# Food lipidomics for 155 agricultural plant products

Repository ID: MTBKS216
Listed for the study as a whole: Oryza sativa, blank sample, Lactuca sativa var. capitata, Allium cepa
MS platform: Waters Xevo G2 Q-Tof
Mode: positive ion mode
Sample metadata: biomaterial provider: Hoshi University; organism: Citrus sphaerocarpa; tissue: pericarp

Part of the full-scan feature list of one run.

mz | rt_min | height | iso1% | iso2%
364.2643 | 1.48 | 4.7e2 | - | -
527.3712 | 1.48 | 4.3e2 | - | -
171.1496 | 1.48 | 6.6e2 | - | -
207.1069 | 1.48 | 5.9e2 | - | -
583.4057 | 1.48 | 3.2e2 | - | -
147.9284 | 1.49 | 7.8e2 | - | -
207.0979 | 1.49 | 5.6e2 | - | -
576.4271 | 1.49 | 4.8e2 | - | -
518.3074 | 1.49 | 4.6e2 | - | -
188.9556 | 1.50 | 8.4e2 | - | -
455.3110 | 1.50 | 7.3e2 | - | -
170.1301 | 1.50 | 6.6e2 | - | -
562.3971 | 1.50 | 6.0e2 | - | -
545.4050 | 1.50 | 3.3e2 | - | -
358.2396 | 1.51 | 4.0e2 | - | -
330.2079 | 1.53 | 1.0e3 | - | -
111.0910 | 1.53 | 3.2e2 | - | -
619.3013 | 1.56 | 1.3e3 | 39 | -
322.1443 | 1.56 | 8.0e2 | - | -
599.3260 | 1.56 | 7.2e2 | - | -
344.2210 | 1.56 | 7.2e2 | - | -
337.1225 | 1.56 | 6.5e2 | - | -
205.0818 | 1.56 | 4.0e2 | - | -
453.3345 | 1.60 | 8.0e2 | - | -
762.4658 | 1.60 | 7.9e2 | - | -
137.1030 | 1.60 | 5.8e2 | - | -
149.0240 | 1.67 | 5.7e2 | - | -
149.9304 | 1.68 | 7.6e2 | - | -
190.9584 | 1.68 | 5.7e2 | - | -
585.4137 | 1.68 | 3.4e2 | - | -
188.9592 | 1.69 | 7.2e2 | - | -
363.2713 | 1.69 | 5.8e2 | - | -
169.1383 | 1.69 | 4.2e2 | - | -
215.0200 | 1.69 | 4.0e2 | - | -
521.3421 | 1.69 | 8.0e2 | - | -
587.4297 | 1.69 | 3.6e2 | - | -
435.3339 | 1.70 | 4.0e2 | - | -
808.5248 | 1.71 | 3.1e2 | - | -
478.2915 | 1.72 | 6.1e2 | - | -
302.3042 | 1.72 | 5.0e2 | - | -
129.1001 | 1.72 | 3.5e2 | - | -
469.3267 | 1.73 | 3.4e2 | - | -
670.4783 | 1.74 | 5.6e2 | - | -
188.9592 | 1.75 | 5.2e2 | - | -
383.2907 | 1.75 | 3.5e2 | - | -
204.0398 | 1.75 | 1.0e3 | - | -
454.3344 | 1.75 | 5.0e2 | - | -
808.4953 | 1.75 | 4.7e2 | - | -
340.1691 | 1.76 | 5.0e2 | - | -
443.3552 | 1.76 | 3.3e2 | - | -
315.2635 | 1.76 | 3.1e2 | - | -
455.3496 | 1.77 | 9.6e2 | 22 | -
199.1701 | 1.77 | 4.8e2 | - | -
553.3938 | 1.77 | 4.0e2 | - | -
588.4206 | 1.77 | 3.6e2 | - | -
193.0464 | 1.77 | 3.2e2 | - | -
481.3335 | 1.78 | 5.2e2 | - | -
382.2762 | 1.78 | 4.4e2 | - | -
363.2657 | 1.78 | 8.0e2 | - | -
454.3305 | 1.78 | 5.2e2 | - | -
383.2969 | 1.78 | 3.7e2 | 30 | -
476.4157 | 1.78 | 3.2e2 | - | -
435.3282 | 1.79 | 7.5e2 | - | -
517.3319 | 1.79 | 4.4e2 | - | -
808.5371 | 1.79 | 4.2e2 | - | -
587.4272 | 1.79 | 3.8e2 | - | -
111.0906 | 1.79 | 3.2e2 | - | -
533.3591 | 1.79 | 5.1e2 | - | -
589.3927 | 1.79 | 4.8e2 | - | -
329.1747 | 1.79 | 9.0e2 | - | -
588.4326 | 1.79 | 4.8e2 | - | -
364.2624 | 1.79 | 4.5e2 | - | -
546.3731 | 1.80 | 1.3e3 | - | -
363.2742 | 1.80 | 7.3e2 | - | -
137.1284 | 1.80 | 4.6e2 | - | -
548.3661 | 1.80 | 4.5e2 | - | -
532.3549 | 1.81 | 9.9e2 | - | -
149.0185 | 1.81 | 5.1e2 | - | -
641.4724 | 1.81 | 4.8e2 | - | -
176.0821 | 1.81 | 4.3e2 | - | -
137.1338 | 1.81 | 3.5e2 | - | -
547.3409 | 1.81 | 1.2e3 | - | -
299.1625 | 1.81 | 5.1e2 | - | -
532.4282 | 1.81 | 4.2e2 | - | -
455.3467 | 1.82 | 9.2e2 | - | -
547.3691 | 1.82 | 8.4e2 | - | -
620.4115 | 1.82 | 4.8e2 | - | -
481.3300 | 1.82 | 4.5e2 | - | -
170.1311 | 1.82 | 4.3e2 | - | -
616.4497 | 1.82 | 3.7e2 | - | -
383.2888 | 1.82 | 8.3e2 | - | -
190.9572 | 1.82 | 5.4e2 | - | -
808.5132 | 1.82 | 3.4e2 | - | -
228.2317 | 1.82 | 1.4e3 | 24 | -
407.1858 | 1.82 | 4.5e2 | - | -
533.3478 | 1.82 | 3.6e2 | 29 | -
646.4592 | 1.83 | 7.3e2 | - | -
611.4236 | 1.83 | 5.7e2 | - | -
546.3782 | 1.83 | 6.7e2 | - | -
619.4236 | 1.83 | 4.1e2 | - | -
632.4868 | 1.83 | 3.5e2 | - | -
633.4856 | 1.83 | 3.4e2 | - | -
169.1306 | 1.84 | 4.9e2 | - | -
468.3931 | 1.84 | 4.1e2 | - | -
575.3627 | 1.84 | 3.9e2 | - | -
228.2283 | 1.84 | 1.0e3 | - | -
199.1642 | 1.84 | 5.3e2 | - | -
436.3172 | 1.84 | 3.4e2 | - | -
227.1975 | 1.84 | 3.0e2 | - | -
313.1756 | 1.85 | 4.4e2 | - | -
481.3250 | 1.85 | 3.1e2 | - | -
628.4624 | 1.85 | 5.7e2 | 47 | 57
605.4522 | 1.85 | 3.7e2 | - | -
539.3648 | 1.85 | 3.2e2 | - | -
171.1484 | 1.86 | 6.8e2 | - | -
546.3483 | 1.86 | 5.7e2 | - | -
299.1677 | 1.86 | 3.1e2 | - | -
613.4488 | 1.86 | 4.2e2 | - | -
417.3157 | 1.86 | 3.3e2 | - | -
584.4228 | 1.86 | 4.6e2 | - | -
611.4272 | 1.87 | 5.7e2 | - | -
618.4705 | 1.87 | 5.1e2 | - | -
590.4233 | 1.87 | 4.8e2 | - | -
171.1425 | 1.87 | 4.1e2 | - | -
424.3511 | 1.87 | 3.2e2 | - | -
477.3345 | 1.87 | 3.1e2 | - | -
612.4252 | 1.87 | 4.9e2 | - | -
188.9567 | 1.88 | 1.1e3 | - | -
149.9297 | 1.88 | 9.6e2 | - | -
584.4384 | 1.88 | 7.0e2 | - | -
611.4374 | 1.88 | 5.7e2 | - | -
660.4787 | 1.88 | 4.8e2 | 46 | -
673.4600 | 1.88 | 3.8e2 | - | -
644.4909 | 1.88 | 3.8e2 | - | -
766.5074 | 1.88 | 3.2e2 | - | -
454.3365 | 1.89 | 9.8e2 | - | -
605.4516 | 1.89 | 5.3e2 | 36 | -
313.2526 | 1.89 | 5.2e2 | - | -
653.4659 | 1.89 | 3.6e2 | - | -
595.3956 | 1.89 | 3.8e2 | - | -
337.2466 | 1.89 | 3.0e2 | - | -
147.9300 | 1.89 | 7.7e2 | - | -
454.3432 | 1.90 | 8.0e2 | - | -
631.4701 | 1.90 | 4.7e2 | - | -
199.1693 | 1.90 | 3.6e2 | - | -
604.4579 | 1.90 | 8.9e2 | - | -
442.3405 | 1.90 | 5.9e2 | - | -
419.1309 | 1.90 | 3.0e2 | - | -
573.4338 | 1.91 | 9.2e2 | - | -
455.3557 | 1.91 | 5.9e2 | - | -
532.4037 | 1.91 | 5.1e2 | 46 | -
128.1052 | 1.91 | 3.1e2 | - | -
484.3496 | 1.91 | 9.2e2 | - | -
364.2714 | 1.91 | 8.8e2 | - | -
436.3255 | 1.91 | 5.8e2 | - | -
401.1234 | 1.91 | 5.7e2 | - | -
574.4454 | 1.91 | 4.4e2 | - | -
672.4826 | 1.91 | 4.0e2 | - | -
619.4713 | 1.91 | 3.2e2 | - | -
632.4831 | 1.92 | 1.3e3 | - | -
660.4890 | 1.92 | 8.0e2 | - | -
622.2783 | 1.92 | 4.8e2 | - | -
630.4623 | 1.92 | 3.6e2 | - | -
399.2937 | 1.92 | 3.1e2 | - | -
455.2797 | 1.92 | 8.8e2 | - | -
188.9542 | 1.92 | 6.9e2 | - | -
353.2732 | 1.92 | 3.4e2 | - | -
584.4308 | 1.93 | 1.3e3 | - | -
644.4827 | 1.93 | 5.7e2 | - | -
619.4213 | 1.93 | 5.1e2 | - | -
556.4002 | 1.93 | 6.7e2 | - | -
170.1292 | 1.93 | 5.3e2 | - | -
442.3361 | 1.93 | 4.0e2 | - | -
613.4339 | 1.93 | 3.8e2 | - | -
190.9555 | 1.93 | 6.8e2 | - | -
632.4931 | 1.93 | 6.7e2 | - | -
596.4298 | 1.93 | 4.9e2 | - | -
605.4558 | 1.93 | 4.8e2 | - | -
635.4295 | 1.93 | 3.4e2 | - | -
147.9334 | 1.94 | 6.7e2 | - | -
678.4814 | 1.94 | 5.2e2 | - | -
602.4424 | 1.94 | 4.8e2 | - | -
171.1521 | 1.94 | 4.2e2 | - | -
301.2155 | 1.94 | 3.3e2 | - | -
451.3247 | 1.95 | 3.8e2 | - | -
601.3875 | 1.95 | 8.2e2 | - | -
529.3302 | 1.95 | 7.6e2 | - | -
383.2815 | 1.95 | 5.7e2 | - | -
199.1677 | 1.95 | 5.3e2 | - | -
399.2735 | 1.95 | 3.2e2 | - | -
648.4843 | 1.95 | 3.2e2 | - | -
650.4315 | 1.96 | 7.9e2 | - | -
319.2834 | 1.96 | 4.8e2 | - | -
644.4956 | 1.96 | 4.5e2 | - | -
567.3927 | 1.96 | 4.3e2 | - | -
837.5562 | 1.96 | 3.7e2 | - | -
567.4045 | 1.97 | 1.1e3 | 46 | -
616.4591 | 1.97 | 6.0e2 | - | -
621.2658 | 1.97 | 4.7e2 | - | -
441.3290 | 1.97 | 1.2e3 | - | -
